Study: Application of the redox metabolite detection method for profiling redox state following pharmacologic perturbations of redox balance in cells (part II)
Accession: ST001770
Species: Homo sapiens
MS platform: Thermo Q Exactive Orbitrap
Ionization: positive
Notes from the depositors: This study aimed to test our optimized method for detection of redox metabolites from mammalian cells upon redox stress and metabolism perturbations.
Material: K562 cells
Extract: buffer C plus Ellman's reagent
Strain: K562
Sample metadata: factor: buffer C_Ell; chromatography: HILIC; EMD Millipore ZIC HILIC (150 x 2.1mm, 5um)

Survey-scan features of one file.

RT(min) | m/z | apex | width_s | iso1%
6.92 | 282.082 | 5.3e6 | 13 | 11
6.92 | 124.100 | 1.8e6 | 15 | -
7.10 | 156.102 | 1.6e6 | 13 | 8
7.17 | 116.070 | 5.0e8 | 9 | 6
7.17 | 203.139 | 2.4e6 | 13 | 11
7.21 | 138.052 | 3.1e6 | 13 | -
7.21 | 116.065 | 3.0e6 | 9 | -
7.21 | 116.075 | 2.8e6 | 9 | -
7.21 | 160.034 | 1.3e6 | 13 | -
7.21 | 116.064 | 1.3e6 | 9 | -
7.24 | 70.065 | 1.1e7 | 13 | 7
7.24 | 122.084 | 1.0e7 | 15 | -
7.24 | 116.074 | 3.4e6 | 11 | 15
7.24 | 117.067 | 2.2e6 | 15 | -
7.24 | 116.037 | 1.2e6 | 9 | -
7.28 | 241.154 | 3.1e6 | 15 | 12
7.28 | 228.086 | 1.1e6 | 15 | 17
7.31 | 129.138 | 1.4e6 | 50 | -
7.31 | 189.123 | 1.3e6 | 13 | 13
7.31 | 116.076 | 1.2e6 | 15 | -
7.39 | 343.233 | 1.6e6 | 17 | 17
7.42 | 170.092 | 3.2e7 | 15 | 8
7.42 | 165.054 | 1.6e7 | 15 | 10
7.42 | 124.087 | 2.7e6 | 15 | -
7.42 | 79.021 | 2.1e6 | 9 | -
7.42 | 204.063 | 1.9e6 | 15 | 10
7.42 | 350.976 | 1.2e6 | 15 | 10
7.46 | 182.081 | 6.1e7 | 15 | 9
7.46 | 136.075 | 1.2e7 | 15 | 10
7.46 | 123.044 | 4.8e6 | 15 | 7
7.46 | 192.108 | 3.8e6 | 13 | -
7.46 | 119.049 | 2.9e6 | 13 | 8
7.46 | 147.044 | 2.7e6 | 15 | 12
7.46 | 206.102 | 2.5e6 | 13 | 8
7.46 | 130.159 | 2.0e6 | 61 | -
7.46 | 188.101 | 1.3e6 | 13 | -
7.49 | 229.154 | 2.2e6 | 15 | 11
7.53 | 146.081 | 1.9e6 | 13 | 7
7.68 | 162.112 | 1.4e8 | 9 | 8
7.71 | 160.133 | 8.6e6 | 15 | 8
7.75 | 146.117 | 2.2e7 | 15 | 8
7.82 | 144.102 | 1.8e6 | 13 | 8
7.82 | 810.131 | 1.4e6 | 15 | 28
7.86 | 385.128 | 1.3e6 | 15 | 14
7.89 | 203.052 | 1.7e7 | 15 | 6
7.89 | 175.107 | 9.8e6 | 11 | 7
7.89 | 198.089 | 3.2e6 | 11 | 6
7.89 | 234.076 | 2.8e6 | 22 | 7
7.89 | 197.089 | 2.5e6 | 15 | -
7.89 | 214.032 | 2.1e6 | 24 | 7
7.89 | 124.087 | 2.0e6 | 15 | -
7.89 | 173.092 | 1.9e6 | 9 | -
7.89 | 180.086 | 1.5e6 | 15 | 7
7.89 | 213.123 | 1.5e6 | 15 | 11
7.93 | 232.042 | 2.4e6 | 50 | 7
7.93 | 202.082 | 1.1e6 | 17 | -
7.96 | 173.092 | 3.1e6 | 11 | 7
8.00 | 166.053 | 6.4e6 | 11 | 5
8.00 | 188.035 | 2.0e6 | 13 | 5
8.15 | 168.076 | 1.3e6 | 13 | 8
8.15 | 247.078 | 1.3e6 | 13 | 8
8.18 | 344.090 | 1.2e6 | 11 | 16
8.22 | 205.068 | 1.6e7 | 17 | 6
8.22 | 124.087 | 1.9e6 | 24 | -
8.22 | 247.057 | 1.5e6 | 13 | 6
8.22 | 203.102 | 1.1e6 | 15 | 9
8.33 | 319.004 | 8.7e7 | 17 | 11
8.33 | 340.986 | 1.3e7 | 19 | 10
8.33 | 637.002 | 8.0e6 | 13 | 28
8.33 | 300.994 | 4.4e6 | 17 | 10
8.33 | 130.159 | 1.6e6 | 67 | -
8.33 | 356.960 | 1.5e6 | 21 | 12
8.33 | 323.011 | 1.5e6 | 17 | 6
8.33 | 658.984 | 1.4e6 | 17 | 29
8.40 | 247.139 | 3.3e6 | 13 | 10
8.40 | 680.965 | 1.2e6 | 19 | 30
8.47 | 183.086 | 4.2e6 | 11 | 7
8.47 | 276.195 | 4.0e6 | 78 | 22
8.47 | 237.107 | 2.3e6 | 11 | 8
8.47 | 104.070 | 1.9e6 | 26 | 5
8.47 | 205.118 | 1.5e6 | 13 | -
8.47 | 401.213 | 1.4e6 | 19 | 18
8.47 | 165.075 | 1.1e6 | 11 | -
8.47 | 364.062 | 1.1e6 | 11 | -
8.47 | 255.118 | 1.1e6 | 11 | -
8.50 | 174.039 | 1.7e7 | 11 | 6
8.50 | 192.050 | 1.2e7 | 13 | 6
8.50 | 210.060 | 6.8e6 | 11 | 7
8.50 | 149.023 | 3.0e6 | 11 | 8
8.50 | 146.044 | 2.0e6 | 11 | -
8.50 | 239.138 | 1.9e6 | 17 | 15
8.50 | 190.034 | 1.9e6 | 11 | -
8.50 | 338.341 | 1.7e6 | 13 | 22
8.50 | 196.073 | 1.5e6 | 13 | -
8.50 | 209.076 | 1.5e6 | 13 | -
8.50 | 156.029 | 1.3e6 | 11 | -
8.50 | 362.968 | 1.1e6 | 15 | -
8.54 | 212.095 | 4.8e7 | 15 | 8
8.54 | 198.097 | 4.2e7 | 9 | 7
8.54 | 180.086 | 1.3e7 | 9 | 6
8.54 | 145.049 | 4.7e6 | 9 | -
8.54 | 713.065 | 3.6e6 | 13 | 10
8.54 | 274.091 | 3.0e6 | 11 | 13
8.54 | 711.068 | 3.0e6 | 13 | 8
8.54 | 162.076 | 2.8e6 | 9 | -
8.54 | 85.028 | 2.6e6 | 6 | -
8.54 | 127.039 | 2.4e6 | 9 | -
8.54 | 338.049 | 2.3e6 | 13 | -
8.54 | 226.128 | 2.1e6 | 11 | -
8.54 | 340.046 | 2.0e6 | 13 | -
8.54 | 163.060 | 2.0e6 | 9 | -
8.54 | 225.071 | 1.7e6 | 13 | 10
8.54 | 717.059 | 1.6e6 | 13 | -
8.54 | 204.043 | 1.5e6 | 17 | 7
8.54 | 709.071 | 1.4e6 | 13 | -
8.54 | 336.052 | 1.4e6 | 11 | -
8.54 | 208.045 | 1.4e6 | 13 | -
8.54 | 97.028 | 1.1e6 | 9 | -
8.54 | 446.052 | 1.1e6 | 13 | -
8.58 | 203.052 | 5.4e7 | 11 | 6
8.58 | 232.042 | 8.3e6 | 15 | 6
8.58 | 229.118 | 5.7e6 | 52 | 13
8.58 | 184.073 | 5.0e6 | 13 | 5
8.58 | 383.115 | 4.6e6 | 9 | 12
8.58 | 194.102 | 4.5e6 | 26 | -
8.58 | 114.055 | 3.3e6 | 13 | 5
8.58 | 176.091 | 2.4e6 | 21 | 8
8.58 | 375.197 | 2.0e6 | 13 | 17
8.58 | 263.073 | 1.7e6 | 13 | 8
8.58 | 244.078 | 1.6e6 | 11 | -
8.58 | 310.112 | 1.4e6 | 15 | -
8.61 | 120.065 | 6.6e7 | 9 | 4
8.61 | 146.165 | 1.2e7 | 52 | 8
8.61 | 102.055 | 8.7e6 | 9 | 4
8.61 | 74.060 | 5.0e6 | 11 | -
8.61 | 214.032 | 2.0e6 | 17 | -
8.61 | 391.101 | 1.4e6 | 9 | -
8.61 | 125.076 | 1.4e6 | 11 | -
8.61 | 219.133 | 1.2e6 | 9 | -
8.65 | 156.076 | 8.6e7 | 9 | 7
8.65 | 441.162 | 7.1e6 | 11 | 21
8.65 | 110.071 | 6.2e6 | 9 | 7
8.65 | 165.088 | 3.1e6 | 9 | -
8.65 | 129.138 | 1.6e6 | 28 | -
8.68 | 258.109 | 2.8e8 | 17 | 8
8.72 | 280.091 | 7.8e6 | 17 | 9
8.72 | 104.107 | 1.5e6 | 15 | -
8.72 | 343.163 | 1.3e6 | 21 | -
8.72 | 132.057 | 1.1e6 | 17 | -
8.72 | 258.121 | 1.1e6 | 9 | -
8.75 | 132.071 | 1.2e7 | 9 | -
8.75 | 132.081 | 7.6e6 | 17 | -
8.75 | 515.212 | 3.4e6 | 11 | -
8.75 | 132.116 | 3.2e6 | 17 | -
8.75 | 115.050 | 1.5e6 | 17 | -
8.75 | 666.130 | 1.3e6 | 17 | -
8.75 | 87.055 | 1.2e6 | 15 | -
8.79 | 132.076 | 1.7e9 | 15 | 4
8.79 | 133.073 | 1.6e7 | 15 | 4
8.79 | 389.178 | 1.4e7 | 11 | 14
8.83 | 90.055 | 4.5e7 | 17 | 3
8.83 | 263.145 | 4.2e7 | 13 | 10
8.83 | 114.066 | 1.2e7 | 17 | 6
8.83 | 132.036 | 3.1e6 | 13 | -
8.83 | 132.118 | 2.7e6 | 6 | -
8.83 | 132.085 | 2.2e6 | 11 | -
8.83 | 132.086 | 1.3e6 | 11 | -
8.86 | 132.082 | 1.4e7 | 9 | -
8.86 | 132.071 | 1.2e7 | 9 | -
8.90 | 86.060 | 3.8e6 | 17 | -
8.90 | 114.055 | 1.7e6 | 15 | -
8.93 | 132.066 | 7.7e7 | 17 | 5
8.93 | 129.066 | 2.4e7 | 13 | 6
8.93 | 141.999 | 4.8e6 | 15 | -
8.93 | 123.988 | 1.5e6 | 15 | -
8.97 | 203.052 | 9.7e6 | 9 | -
8.97 | 301.126 | 6.9e6 | 11 | 8
8.97 | 355.067 | 3.8e6 | 17 | 13
8.97 | 297.056 | 2.6e6 | 13 | -
8.97 | 230.095 | 2.5e6 | 13 | -
8.97 | 232.042 | 2.1e6 | 9 | -
8.97 | 298.115 | 1.4e6 | 6 | -
8.97 | 194.102 | 1.1e6 | 13 | -
9.01 | 156.076 | 6.1e7 | 15 | 6
9.01 | 348.069 | 5.6e6 | 11 | 10
9.01 | 110.071 | 4.3e6 | 15 | 8
9.01 | 165.088 | 3.5e6 | 15 | -
9.01 | 325.126 | 3.1e6 | 11 | -
9.01 | 84.044 | 1.8e6 | 9 | -
9.01 | 192.039 | 1.7e6 | 9 | -
9.01 | 72.081 | 1.5e6 | 13 | -
9.04 | 170.057 | 1.0e8 | 11 | 4
9.04 | 339.107 | 1.3e7 | 11 | 8
9.04 | 192.050 | 1.3e6 | 41 | -
9.04 | 174.039 | 1.2e6 | 39 | -
9.08 | 147.076 | 3.0e8 | 9 | -
9.08 | 229.118 | 1.5e7 | 13 | 11
9.08 | 110.027 | 3.8e6 | 6 | -
9.08 | 398.168 | 3.1e6 | 11 | 12
9.08 | 316.126 | 2.9e6 | 9 | -
9.08 | 101.071 | 2.6e6 | 6 | -
9.08 | 235.633 | 1.1e6 | 13 | -
9.11 | 664.115 | 3.7e7 | 15 | 25
9.11 | 146.092 | 7.1e6 | 13 | 6
9.11 | 169.058 | 2.6e6 | 11 | -
9.11 | 130.044 | 1.6e6 | 6 | -
9.11 | 73.790 | 1.2e6 | 11 | -
9.15 | 332.561 | 1.1e7 | 15 | 29
9.15 | 110.027 | 7.1e6 | 11 | 2
9.15 | 123.055 | 4.5e6 | 15 | 7
9.15 | 147.070 | 3.1e6 | 15 | -
9.15 | 147.082 | 2.1e6 | 11 | -
9.15 | 542.068 | 1.5e6 | 15 | 20
9.15 | 130.054 | 1.4e6 | 19 | -
9.18 | 147.076 | 4.5e8 | 11 | 6
9.18 | 130.050 | 3.4e8 | 17 | 0
9.18 | 84.044 | 1.9e7 | 13 | 5
9.18 | 131.053 | 1.8e7 | 15 | 2
9.18 | 148.073 | 3.6e6 | 17 | -
9.18 | 522.120 | 1.4e6 | 9 | -
9.18 | 102.055 | 1.2e6 | 21 | -
9.22 | 147.083 | 2.8e6 | 15 | -
9.26 | 130.045 | 2.6e6 | 15 | -
9.29 | 126.022 | 1.2e8 | 13 | 2
9.29 | 251.036 | 1.1e7 | 13 | 4
9.29 | 141.018 | 4.7e6 | 9 | -
9.29 | 134.064 | 3.2e6 | 6 | -
9.29 | 501.065 | 2.2e6 | 13 | 14
9.29 | 508.104 | 1.6e6 | 11 | -
9.29 | 376.050 | 1.2e6 | 15 | -
9.29 | 127.021 | 1.1e6 | 13 | -
9.33 | 90.055 | 2.6e7 | 6 | 5
9.33 | 116.034 | 7.6e6 | 9 | 5
9.33 | 361.182 | 5.2e6 | 15 | 17
9.33 | 626.079 | 1.3e6 | 13 | 23
9.36 | 133.061 | 1.1e8 | 13 | -
9.36 | 87.055 | 9.9e6 | 9 | 4
9.36 | 74.024 | 1.1e6 | 13 | -
9.40 | 90.055 | 5.4e7 | 11 | 3
9.40 | 141.018 | 6.7e6 | 9 | 8
9.40 | 773.075 | 1.2e6 | 19 | 24
9.43 | 177.039 | 2.6e7 | 17 | 7
9.43 | 104.070 | 2.6e7 | 6 | 5
9.43 | 129.018 | 3.3e6 | 17 | 4
9.43 | 194.066 | 2.7e6 | 17 | 8
9.43 | 148.004 | 1.9e6 | 19 | -
9.43 | 155.042 | 1.8e6 | 15 | 5
9.43 | 95.013 | 1.4e6 | 17 | -
9.43 | 398.032 | 1.3e6 | 19 | -
9.43 | 523.047 | 1.1e6 | 17 | -
9.47 | 333.085 | 1.0e8 | 17 | 11
9.47 | 156.076 | 2.2e7 | 9 | -
9.47 | 199.021 | 1.2e7 | 9 | 7
9.47 | 227.113 | 1.0e7 | 11 | 10
9.47 | 87.044 | 6.4e6 | 11 | 4
9.47 | 86.060 | 6.0e6 | 13 | 5
9.47 | 537.041 | 1.8e6 | 13 | 22
9.47 | 106.050 | 1.1e6 | 6 | -
9.50 | 399.143 | 4.1e7 | 11 | 16
9.50 | 146.165 | 5.8e6 | 34 | -
9.50 | 355.067 | 4.3e6 | 9 | 9
9.50 | 74.096 | 3.5e6 | 15 | -
9.50 | 171.112 | 1.7e6 | 43 | -
9.50 | 333.176 | 1.2e6 | 11 | 16
9.54 | 298.096 | 2.4e6 | 11 | 12
9.54 | 250.093 | 1.2e6 | 11 | -
9.58 | 538.134 | 1.4e6 | 9 | -
9.61 | 106.050 | 6.1e6 | 13 | -
9.61 | 216.063 | 4.8e6 | 15 | -
9.61 | 76.039 | 3.2e6 | 9 | -
9.61 | 516.151 | 1.5e6 | 19 | -
9.61 | 399.129 | 1.3e6 | 11 | -
9.65 | 206.055 | 5.6e6 | 19 | -
9.65 | 389.120 | 2.5e6 | 15 | -
9.65 | 184.046 | 2.0e6 | 13 | -
9.65 | 395.160 | 1.6e6 | 21 | -
9.65 | 184.094 | 1.1e6 | 9 | -
9.68 | 184.073 | 2.1e9 | 17 | 5
9.68 | 367.138 | 3.8e8 | 15 | 10
9.68 | 550.205 | 1.4e7 | 11 | 20
9.68 | 185.070 | 6.6e6 | 17 | -
9.68 | 125.000 | 6.6e6 | 17 | -
9.68 | 339.107 | 5.6e6 | 17 | 17
9.68 | 102.055 | 5.2e6 | 9 | -
9.68 | 427.105 | 2.5e6 | 13 | -
9.68 | 98.984 | 1.9e6 | 19 | -
9.68 | 156.042 | 1.9e6 | 15 | -
9.68 | 733.268 | 1.8e6 | 11 | -
9.68 | 104.106 | 1.6e6 | 9 | -
9.68 | 86.096 | 1.5e6 | 17 | -
9.72 | 148.060 | 1.2e8 | 13 | 6
9.72 | 184.082 | 1.0e7 | 13 | -
9.72 | 184.062 | 5.2e6 | 17 | -
9.72 | 184.006 | 3.9e6 | 15 | -
9.72 | 184.086 | 2.9e6 | 15 | -
9.72 | 184.059 | 2.7e6 | 13 | -
9.72 | 184.056 | 1.8e6 | 19 | -
9.75 | 130.050 | 2.8e7 | 13 | -
9.75 | 176.055 | 3.4e6 | 13 | -
9.75 | 184.137 | 2.6e6 | 15 | -
9.75 | 184.089 | 1.6e6 | 15 | -
9.75 | 158.045 | 1.5e6 | 15 | -
9.83 | 184.082 | 5.2e6 | 9 | -
9.83 | 176.103 | 3.0e6 | 13 | -
9.83 | 159.076 | 2.5e6 | 15 | -
9.86 | 710.115 | 1.4e6 | 13 | 28
9.90 | 688.133 | 1.3e7 | 13 | 26
9.90 | 134.045 | 8.6e6 | 13 | -
9.90 | 162.076 | 1.2e6 | 13 | -
9.93 | 505.068 | 1.8e8 | 13 | 20
9.93 | 306.074 | 5.4e6 | 13 | 13
9.93 | 262.050 | 5.3e6 | 52 | -
9.93 | 527.051 | 2.2e6 | 15 | 23
9.93 | 88.039 | 1.3e6 | 13 | -
9.93 | 116.034 | 1.2e6 | 13 | -
9.97 | 173.021 | 1.5e6 | 13 | -
10.00 | 130.050 | 4.8e6 | 15 | -
10.04 | 428.036 | 5.9e6 | 15 | 12
10.04 | 716.103 | 4.5e6 | 11 | 25
10.04 | 448.047 | 1.1e6 | 13 | -
10.11 | 212.043 | 1.4e8 | 11 | 4
10.11 | 395.108 | 1.2e7 | 11 | 9
10.11 | 132.077 | 9.8e6 | 15 | 3
10.11 | 634.113 | 4.0e6 | 11 | 16
10.11 | 184.066 | 2.7e6 | 11 | -
10.11 | 213.040 | 1.5e6 | 11 | -
10.11 | 276.118 | 1.4e6 | 17 | 13
10.15 | 423.078 | 2.3e7 | 11 | 8
10.15 | 114.066 | 4.0e6 | 13 | 4
10.18 | 608.088 | 9.9e6 | 15 | 20
10.18 | 245.112 | 2.9e6 | 15 | 11
10.18 | 184.082 | 1.8e6 | 11 | -
10.18 | 819.122 | 1.7e6 | 13 | 25
10.18 | 138.055 | 1.5e6 | 15 | -
10.22 | 204.086 | 4.9e6 | 15 | 9
10.26 | 104.107 | 3.2e7 | 22 | 0
10.26 | 131.118 | 1.5e6 | 19 | -
10.26 | 114.091 | 1.4e6 | 26 | 8
10.29 | 105.110 | 1.9e6 | 22 | 4
10.36 | 231.097 | 1.6e6 | 15 | 10
10.44 | 146.165 | 6.3e6 | 13 | 8
10.44 | 156.076 | 5.6e6 | 17 | 6
10.47 | 265.111 | 1.5e7 | 24 | 12
10.47 | 122.071 | 3.0e6 | 24 | 7
10.47 | 144.048 | 1.1e6 | 26 | -
10.55 | 74.096 | 3.0e6 | 244 | -
10.62 | 204.086 | 1.2e6 | 15 | -
10.73 | 223.074 | 1.6e7 | 15 | 8
10.73 | 335.073 | 2.9e6 | 13 | 9
10.73 | 245.056 | 1.2e6 | 13 | -
10.76 | 130.050 | 1.9e6 | 22 | -
10.76 | 248.087 | 1.2e6 | 17 | -
10.80 | 279.047 | 9.8e6 | 11 | 7
10.80 | 98.984 | 1.4e6 | 15 | -
10.80 | 181.070 | 1.2e6 | 11 | -
10.83 | 203.052 | 2.9e7 | 9 | 7
10.83 | 212.095 | 2.2e7 | 59 | -
10.83 | 198.097 | 6.4e6 | 11 | 5
10.83 | 383.115 | 4.1e6 | 9 | 14
10.83 | 243.026 | 2.5e6 | 11 | 6
10.83 | 244.078 | 2.1e6 | 9 | 8
10.83 | 283.018 | 2.1e6 | 17 | 6
10.83 | 136.062 | 2.1e6 | 22 | -
10.83 | 171.112 | 1.9e6 | 178 | 9
10.87 | 273.036 | 1.5e6 | 15 | 7
10.87 | 360.139 | 1.2e6 | 15 | 18
10.94 | 337.171 | 1.2e6 | 19 | -
10.94 | 397.164 | 1.1e6 | 32 | 19
10.98 | 348.069 | 1.7e6 | 22 | 10
10.98 | 213.098 | 1.6e6 | 56 | -
11.01 | 508.002 | 5.2e7 | 17 | 11
11.01 | 529.970 | 6.3e6 | 15 | 24
11.01 | 570.998 | 2.0e6 | 17 | 26
11.01 | 428.035 | 1.5e6 | 22 | 11
11.01 | 627.947 | 1.2e6 | 19 | 22
11.09 | 584.087 | 3.7e6 | 15 | 19
11.12 | 405.008 | 8.5e6 | 15 | 10
11.12 | 422.035 | 2.9e6 | 15 | 11
11.16 | 291.129 | 5.0e6 | 11 | 11
11.16 | 130.050 | 1.3e6 | 15 | -
11.19 | 175.144 | 1.9e6 | 15 | 11
11.30 | 225.015 | 1.2e6 | 15 | 7
11.30 | 177.050 | 1.2e6 | 13 | 5
11.30 | 127.039 | 1.1e6 | 11 | 6
11.34 | 305.097 | 1.2e7 | 13 | 11
11.34 | 350.155 | 7.0e6 | 13 | 13
11.34 | 375.114 | 4.3e6 | 13 | 12
11.34 | 427.094 | 4.2e6 | 13 | 15
11.34 | 148.060 | 3.2e6 | 13 | 5
11.34 | 327.079 | 2.4e6 | 13 | 12
11.34 | 283.018 | 1.5e6 | 13 | 5
11.41 | 242.641 | 4.6e6 | 15 | 22
11.41 | 277.102 | 2.3e6 | 13 | 10
11.45 | 203.150 | 7.5e6 | 20 | 9
11.67 | 156.077 | 1.9e6 | 24 | -
11.85 | 613.157 | 6.6e6 | 15 | 25
11.85 | 156.077 | 1.9e6 | 15 | -
11.85 | 146.165 | 1.9e6 | 26 | 8
11.85 | 307.082 | 1.7e6 | 13 | 21
11.85 | 635.140 | 1.3e6 | 15 | 22
